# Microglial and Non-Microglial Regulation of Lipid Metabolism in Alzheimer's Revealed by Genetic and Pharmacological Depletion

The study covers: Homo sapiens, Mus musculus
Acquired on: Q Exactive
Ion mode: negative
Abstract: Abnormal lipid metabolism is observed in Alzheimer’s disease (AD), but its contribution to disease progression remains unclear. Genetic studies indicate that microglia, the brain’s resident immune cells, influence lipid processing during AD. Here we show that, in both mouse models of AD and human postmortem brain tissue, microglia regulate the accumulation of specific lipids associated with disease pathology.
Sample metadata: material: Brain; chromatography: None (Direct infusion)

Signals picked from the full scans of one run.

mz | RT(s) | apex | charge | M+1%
702.541 | 116 | 5.4e4 | - | -
684.583 | 117 | 6.3e4 | - | -
822.558 | 118 | 9.0e4 | - | -
752.556 | 118 | 5.9e4 | - | -
810.518 | 121 | 5.6e5 | 1 | 45
500.959 | 121 | 4.1e5 | - | -
798.480 | 121 | 4.0e5 | 1 | 50
778.556 | 121 | 3.5e5 | - | -
986.912 | 121 | 2.8e5 | 1 | 18
854.930 | 121 | 2.5e5 | - | -
727.544 | 121 | 2.1e5 | - | -
776.553 | 121 | 1.7e5 | - | -
866.542 | 121 | 1.6e5 | - | -
848.651 | 121 | 1.6e5 | - | -
789.521 | 121 | 1.5e5 | - | -
781.531 | 121 | 1.3e5 | 1 | 64
846.498 | 121 | 1.0e5 | 1 | 60
795.530 | 121 | 1.0e5 | - | -
801.499 | 121 | 9.9e4 | - | -
556.314 | 121 | 8.5e4 | - | -
852.838 | 121 | 8.0e4 | - | -
826.576 | 121 | 7.9e4 | - | -
864.565 | 121 | 6.8e4 | - | -
558.330 | 121 | 6.5e4 | - | -
672.877 | 121 | 6.4e4 | - | -
895.577 | 121 | 6.1e4 | - | -
626.948 | 121 | 5.7e4 | - | -
877.623 | 121 | 5.5e4 | - | -
545.317 | 121 | 5.5e4 | - | -
800.561 | 121 | 5.5e4 | - | -
904.594 | 121 | 5.3e4 | - | -
741.500 | 121 | 5.3e4 | - | -
722.449 | 122 | 2.0e6 | 1 | 36
802.511 | 122 | 1.3e6 | - | -
844.558 | 122 | 9.7e5 | - | -
796.557 | 122 | 9.0e5 | 1 | 60
827.515 | 122 | 6.8e5 | - | -
852.501 | 122 | 6.7e5 | - | -
854.497 | 122 | 3.7e5 | - | -
782.486 | 122 | 3.5e5 | 1 | 45
862.632 | 122 | 3.0e5 | - | -
821.562 | 122 | 3.0e5 | - | -
736.501 | 122 | 2.8e5 | 1 | 44
754.937 | 122 | 2.5e5 | - | -
830.518 | 122 | 2.5e5 | 1 | 36
869.561 | 122 | 2.4e5 | - | -
787.527 | 122 | 2.4e5 | - | -
762.518 | 122 | 2.3e5 | 1 | 43
830.543 | 122 | 2.2e5 | - | -
631.504 | 122 | 2.2e5 | - | -
805.511 | 122 | 2.1e5 | - | -
752.496 | 122 | 2.1e5 | - | -
657.519 | 122 | 2.0e5 | - | -
792.527 | 122 | 2.0e5 | - | -
829.512 | 122 | 1.9e5 | - | -
767.516 | 122 | 1.7e5 | - | -
609.946 | 122 | 1.7e5 | - | -
825.498 | 122 | 1.6e5 | - | -
692.939 | 122 | 1.6e5 | - | -
837.637 | 122 | 1.6e5 | - | -
542.949 | 122 | 1.6e5 | - | -
880.532 | 122 | 1.6e5 | - | -
814.547 | 122 | 1.5e5 | - | -
754.571 | 122 | 1.5e5 | - | -
851.634 | 122 | 1.4e5 | - | -
720.936 | 122 | 1.4e5 | - | -
592.946 | 122 | 1.3e5 | - | -
825.928 | 122 | 1.3e5 | - | -
742.936 | 122 | 1.2e5 | - | -
712.437 | 122 | 1.2e5 | - | -
764.556 | 122 | 1.2e5 | - | -
509.953 | 122 | 1.2e5 | - | -
737.532 | 122 | 1.1e5 | 1 | 37
926.929 | 122 | 1.1e5 | - | -
709.454 | 122 | 1.1e5 | - | -
820.621 | 122 | 1.1e5 | - | -
921.612 | 122 | 1.0e5 | - | -
588.500 | 122 | 1.0e5 | - | -
825.520 | 122 | 1.0e5 | - | -
793.555 | 122 | 9.8e4 | - | -
943.503 | 122 | 9.8e4 | - | -
709.940 | 122 | 9.7e4 | - | -
528.306 | 122 | 9.7e4 | - | -
819.547 | 122 | 9.6e4 | - | -
858.923 | 122 | 9.1e4 | - | -
813.537 | 122 | 8.9e4 | - | -
754.494 | 122 | 8.6e4 | - | -
801.481 | 122 | 8.2e4 | - | -
744.411 | 122 | 8.1e4 | - | -
908.919 | 122 | 8.1e4 | - | -
808.583 | 122 | 8.1e4 | 1 | 77
662.535 | 122 | 7.9e4 | - | -
892.613 | 122 | 7.7e4 | - | -
872.634 | 122 | 7.5e4 | - | -
775.484 | 122 | 7.5e4 | - | -
876.482 | 122 | 7.3e4 | - | -
836.469 | 122 | 7.2e4 | - | -
946.577 | 122 | 6.9e4 | - | -
814.719 | 122 | 6.8e4 | - | -
821.465 | 122 | 6.8e4 | - | -
975.917 | 122 | 6.5e4 | - | -
781.512 | 122 | 6.5e4 | - | -
500.252 | 122 | 6.4e4 | - | -
819.571 | 122 | 6.2e4 | - | -
504.954 | 122 | 5.7e4 | - | -
798.556 | 126 | 2.1e5 | - | -
795.566 | 126 | 1.1e5 | - | -
747.432 | 127 | 6.4e4 | - | -
848.562 | 127 | 5.6e4 | - | -
792.564 | 127 | 5.6e4 | - | -
908.636 | 127 | 5.5e4 | - | -
824.526 | 127 | 6.1e4 | - | -
855.520 | 127 | 5.5e4 | - | -
895.483 | 128 | 7.7e4 | - | -
904.513 | 128 | 5.9e4 | - | -
542.371 | 128 | 7.6e4 | - | -
852.838 | 130 | 1.1e5 | - | -
886.919 | 130 | 1.0e5 | - | -
752.547 | 130 | 8.9e4 | - | -
620.942 | 130 | 8.6e4 | - | -
892.613 | 130 | 8.2e4 | - | -
770.932 | 130 | 7.7e4 | - | -
936.915 | 130 | 7.6e4 | - | -
606.886 | 130 | 5.9e4 | - | -
655.504 | 130 | 5.4e4 | - | -
500.959 | 130 | 4.3e5 | 1 | 17
920.921 | 130 | 3.8e5 | - | -
986.912 | 130 | 2.7e5 | 1 | 19
654.944 | 130 | 2.5e5 | - | -
820.929 | 130 | 2.4e5 | - | -
754.937 | 130 | 2.3e5 | - | -
784.500 | 130 | 2.0e5 | - | -
554.951 | 130 | 1.9e5 | - | -
720.936 | 130 | 1.6e5 | - | -
742.936 | 130 | 1.4e5 | - | -
870.925 | 130 | 1.0e5 | - | -
804.934 | 130 | 9.7e4 | - | -
626.948 | 130 | 8.8e4 | - | -
786.847 | 130 | 8.8e4 | - | -
604.947 | 130 | 8.5e4 | - | -
588.952 | 130 | 8.5e4 | - | -
688.946 | 130 | 8.2e4 | - | -
958.916 | 130 | 7.5e4 | - | -
625.941 | 130 | 7.2e4 | - | -
676.945 | 130 | 7.1e4 | - | -
652.948 | 130 | 6.9e4 | - | -
566.951 | 130 | 6.8e4 | - | -
886.441 | 130 | 6.5e4 | - | -
672.877 | 130 | 6.4e4 | - | -
746.555 | 130 | 6.3e4 | - | -
910.934 | 130 | 5.9e4 | - | -
552.955 | 130 | 5.7e4 | - | -
852.934 | 130 | 5.7e4 | - | -
824.472 | 130 | 5.6e4 | - | -
850.488 | 131 | 1.1e5 | 1 | 62
806.500 | 131 | 7.4e4 | - | -
765.536 | 131 | 7.3e4 | - | -
856.497 | 131 | 5.4e4 | - | -
842.929 | 131 | 1.2e5 | - | -
725.934 | 131 | 1.1e5 | 1 | 63
805.471 | 131 | 6.9e4 | - | -
788.940 | 131 | 6.3e4 | - | -
826.936 | 131 | 6.3e4 | - | -
746.407 | 131 | 5.8e4 | - | -
824.494 | 132 | 3.5e5 | - | -
768.563 | 132 | 3.2e5 | - | -
830.518 | 132 | 2.4e5 | - | -
832.517 | 132 | 9.0e4 | - | -
838.631 | 132 | 9.0e4 | - | -
970.916 | 132 | 8.9e4 | - | -
798.554 | 132 | 2.6e5 | - | -
893.486 | 132 | 2.5e5 | - | -
808.499 | 132 | 2.4e5 | 1 | 72
774.480 | 132 | 1.8e5 | - | -
737.393 | 132 | 1.4e5 | - | -
768.512 | 132 | 1.2e5 | - | -
776.545 | 132 | 1.2e5 | - | -
782.525 | 132 | 1.1e5 | 1 | 52
832.499 | 132 | 1.1e5 | - | -
822.558 | 132 | 1.0e5 | - | -
526.954 | 132 | 1.0e5 | - | -
769.392 | 132 | 1.0e5 | - | -
912.456 | 132 | 9.7e4 | 1 | 52
922.604 | 132 | 9.0e4 | - | -
903.601 | 132 | 8.0e4 | - | -
808.557 | 132 | 7.7e4 | - | -
780.408 | 132 | 7.6e4 | - | -
721.500 | 132 | 7.0e4 | - | -
814.512 | 132 | 6.7e4 | - | -
506.322 | 132 | 6.7e4 | - | -
670.939 | 132 | 6.5e4 | - | -
876.482 | 132 | 6.4e4 | - | -
778.534 | 132 | 6.2e4 | - | -
559.950 | 134 | 1.7e5 | - | -
792.932 | 134 | 1.4e5 | - | -
892.926 | 134 | 1.1e5 | - | -
793.556 | 134 | 1.1e5 | - | -
921.925 | 134 | 1.0e5 | - | -
815.551 | 134 | 8.6e4 | - | -
960.930 | 134 | 7.1e4 | - | -
785.486 | 134 | 6.8e4 | - | -
850.567 | 134 | 6.1e4 | - | -
632.445 | 134 | 5.8e4 | - | -
689.482 | 134 | 5.7e4 | - | -
787.526 | 137 | 1.9e5 | - | -
910.460 | 137 | 9.4e4 | 1 | 48
831.545 | 137 | 7.9e4 | - | -
833.518 | 137 | 5.3e4 | - | -
767.396 | 138 | 1.2e5 | - | -
643.444 | 138 | 5.4e4 | - | -
776.555 | 140 | 3.4e5 | - | -
754.571 | 140 | 1.8e5 | - | -
756.587 | 140 | 1.5e5 | - | -
752.553 | 140 | 1.0e5 | 1 | 41
758.566 | 140 | 5.7e4 | - | -
792.564 | 142 | 5.5e4 | - | -
603.473 | 144 | 1.1e5 | - | -
830.481 | 144 | 1.0e5 | - | -
823.540 | 144 | 7.5e4 | - | -
545.318 | 144 | 7.3e4 | - | -
845.542 | 144 | 6.2e4 | - | -
542.372 | 144 | 6.1e4 | - | -
832.540 | 144 | 5.9e4 | - | -
850.488 | 145 | 1.1e5 | - | -
858.923 | 145 | 5.8e4 | - | -
807.674 | 145 | 5.4e4 | - | -
792.564 | 147 | 5.8e4 | - | -
822.558 | 151 | 8.8e4 | - | -
838.631 | 152 | 8.0e4 | - | -
786.522 | 152 | 5.5e5 | - | -
859.519 | 152 | 1.1e5 | - | -
751.425 | 152 | 8.1e4 | - | -
730.562 | 152 | 6.1e4 | - | -
652.948 | 152 | 5.8e4 | - | -
758.930 | 152 | 5.3e4 | - | -
626.525 | 154 | 5.5e4 | - | -
826.487 | 154 | 4.2e5 | - | -
847.640 | 154 | 4.1e5 | - | -
599.497 | 154 | 2.8e5 | - | -
784.501 | 154 | 2.4e5 | - | -
806.499 | 154 | 6.0e4 | - | -
843.626 | 154 | 6.0e4 | - | -
872.633 | 154 | 5.9e4 | - | -
810.941 | 154 | 5.8e4 | - | -
752.942 | 154 | 5.4e4 | - | -
858.653 | 154 | 5.4e4 | - | -
771.527 | 155 | 8.0e5 | - | -
724.445 | 155 | 6.0e5 | - | -
841.530 | 155 | 4.9e5 | 1 | 66
758.485 | 155 | 2.1e5 | - | -
807.590 | 155 | 1.9e5 | - | -
902.517 | 155 | 9.0e4 | - | -
850.518 | 155 | 6.9e4 | - | -
779.477 | 155 | 6.8e4 | - | -
758.566 | 155 | 5.7e4 | - | -
855.520 | 155 | 5.7e4 | - | -
504.954 | 155 | 5.6e4 | - | -
761.513 | 156 | 1.3e5 | - | -
819.570 | 156 | 5.9e4 | - | -
846.478 | 156 | 5.3e4 | - | -
768.527 | 156 | 5.2e6 | 1 | 47
720.515 | 156 | 2.8e6 | 1 | 47
844.639 | 156 | 1.9e6 | 1 | 54
822.574 | 156 | 1.9e6 | 1 | 54
747.513 | 156 | 7.0e5 | - | -
810.518 | 156 | 5.8e5 | - | -
845.561 | 156 | 5.4e5 | - | -
820.559 | 156 | 5.0e5 | - | -
868.558 | 156 | 3.8e5 | - | -
818.624 | 156 | 3.6e5 | - | -
736.390 | 156 | 2.8e5 | - | -
846.553 | 156 | 2.7e5 | - | -
842.524 | 156 | 2.3e5 | - | -
629.488 | 156 | 2.2e5 | - | -
793.530 | 156 | 1.5e5 | - | -
542.949 | 156 | 1.0e5 | - | -
629.544 | 156 | 9.9e4 | - | -
893.580 | 156 | 8.6e4 | - | -
878.517 | 156 | 7.9e4 | - | -
769.498 | 156 | 7.1e4 | - | -
532.295 | 156 | 6.4e4 | - | -
851.523 | 156 | 5.9e4 | - | -
776.494 | 156 | 5.8e4 | - | -
792.564 | 156 | 5.7e4 | - | -
568.264 | 156 | 5.7e4 | - | -
760.582 | 156 | 5.4e4 | - | -
785.486 | 156 | 5.4e4 | - | -
794.543 | 157 | 7.6e6 | 1 | 47
834.525 | 157 | 7.0e6 | - | -
678.431 | 157 | 4.7e6 | 1 | 39
778.510 | 157 | 2.6e6 | 1 | 44
575.441 | 157 | 2.3e6 | 1 | 39
765.564 | 157 | 2.1e6 | 1 | 44
722.449 | 157 | 1.9e6 | - | -
693.467 | 157 | 1.6e6 | - | -
860.634 | 157 | 1.3e6 | - | -
863.653 | 157 | 1.2e6 | - | -
848.633 | 157 | 6.3e5 | - | -
500.959 | 157 | 3.8e5 | - | -
862.605 | 157 | 3.5e5 | - | -
806.586 | 157 | 3.5e5 | - | -
788.518 | 157 | 2.7e5 | - | -
854.930 | 157 | 2.5e5 | - | -
820.929 | 157 | 2.4e5 | - | -
830.518 | 157 | 2.3e5 | 1 | 45
808.499 | 157 | 2.2e5 | 1 | 77
675.938 | 157 | 1.2e5 | - | -
839.635 | 157 | 9.3e4 | - | -
744.411 | 157 | 8.8e4 | - | -
895.482 | 157 | 7.8e4 | - | -
633.500 | 157 | 7.7e4 | - | -
903.601 | 157 | 6.4e4 | - | -
888.932 | 157 | 6.3e4 | - | -
946.577 | 157 | 6.1e4 | - | -
746.408 | 157 | 6.1e4 | - | -
760.483 | 157 | 5.9e4 | - | -
880.607 | 157 | 5.7e4 | - | -
708.434 | 158 | 3.9e6 | 1 | 39
834.618 | 158 | 2.7e6 | 1 | 51
600.509 | 158 | 2.0e6 | 1 | 39
586.494 | 158 | 1.7e6 | - | -
788.540 | 158 | 1.5e6 | 1 | 51
816.527 | 158 | 1.1e6 | 1 | 48
802.511 | 158 | 1.1e6 | 1 | 51
840.526 | 158 | 8.7e5 | - | -
588.490 | 158 | 5.4e5 | 1 | 38
723.514 | 158 | 4.6e5 | - | -
837.619 | 158 | 4.0e5 | - | -
744.431 | 158 | 3.9e5 | - | -
659.535 | 158 | 3.8e5 | 1 | 42
853.504 | 158 | 2.9e5 | - | -
787.526 | 158 | 2.4e5 | - | -
907.633 | 158 | 2.2e5 | - | -
827.490 | 158 | 2.2e5 | - | -
727.543 | 158 | 2.2e5 | - | -
812.533 | 158 | 1.9e5 | - | -
894.572 | 158 | 1.3e5 | - | -
627.376 | 158 | 1.3e5 | - | -
817.574 | 158 | 1.2e5 | - | -
804.468 | 158 | 1.2e5 | - | -
704.941 | 158 | 1.1e5 | - | -
769.392 | 158 | 1.0e5 | - | -
912.456 | 158 | 9.3e4 | - | -
898.484 | 158 | 7.9e4 | - | -
807.569 | 158 | 7.7e4 | - | -
888.663 | 158 | 7.3e4 | - | -
754.493 | 158 | 7.1e4 | - | -
955.926 | 158 | 7.0e4 | - | -
545.318 | 158 | 6.9e4 | - | -
757.590 | 158 | 6.8e4 | - | -
783.568 | 158 | 6.3e4 | - | -
734.530 | 158 | 5.9e4 | - | -
672.877 | 158 | 5.8e4 | - | -
689.481 | 158 | 5.7e4 | - | -
531.302 | 158 | 5.5e4 | - | -
572.478 | 158 | 8.2e4 | - | -
659.516 | 158 | 6.1e4 | - | -
866.499 | 158 | 5.5e4 | - | -
835.528 | 159 | 3.7e6 | 1 | 28
849.637 | 159 | 3.8e5 | - | -
762.561 | 159 | 3.2e5 | - | -
729.559 | 159 | 2.0e5 | 1 | 28
800.496 | 159 | 1.9e5 | - | -
780.565 | 159 | 1.3e5 | - | -
683.590 | 159 | 1.2e5 | - | -
725.934 | 159 | 1.1e5 | - | -
808.583 | 159 | 1.0e5 | 1 | 53
652.949 | 159 | 7.0e4 | - | -
684.583 | 159 | 7.3e4 | - | -
895.577 | 159 | 6.9e4 | - | -
579.445 | 159 | 6.1e4 | - | -
625.941 | 161 | 6.8e4 | - | -
797.543 | 162 | 9.7e5 | - | -
598.494 | 162 | 6.4e5 | - | -
806.542 | 162 | 4.3e5 | - | -
952.831 | 162 | 3.8e5 | 1 | 17
754.937 | 162 | 2.5e5 | - | -
746.428 | 162 | 1.4e5 | - | -
688.946 | 162 | 1.3e5 | - | -
576.951 | 162 | 1.2e5 | - | -
852.838 | 162 | 1.1e5 | - | -
884.444 | 162 | 8.8e4 | - | -
877.623 | 162 | 7.7e4 | - | -
606.886 | 162 | 7.6e4 | - | -
790.592 | 162 | 7.6e4 | - | -
876.482 | 162 | 7.2e4 | - | -
672.877 | 162 | 6.0e4 | - | -
552.955 | 162 | 5.9e4 | - | -
783.529 | 162 | 5.8e4 | - | -
501.963 | 162 | 5.8e4 | - | -
780.408 | 162 | 5.5e4 | - | -
768.456 | 162 | 5.4e4 | - | -
628.540 | 162 | 2.1e5 | - | -
905.617 | 162 | 1.5e5 | - | -
626.948 | 162 | 1.1e5 | - | -
876.931 | 162 | 1.0e5 | - | -
810.941 | 162 | 6.4e4 | - | -
872.516 | 162 | 6.2e4 | - | -
754.549 | 162 | 5.9e4 | - | -
848.590 | 163 | 7.8e4 | - | -
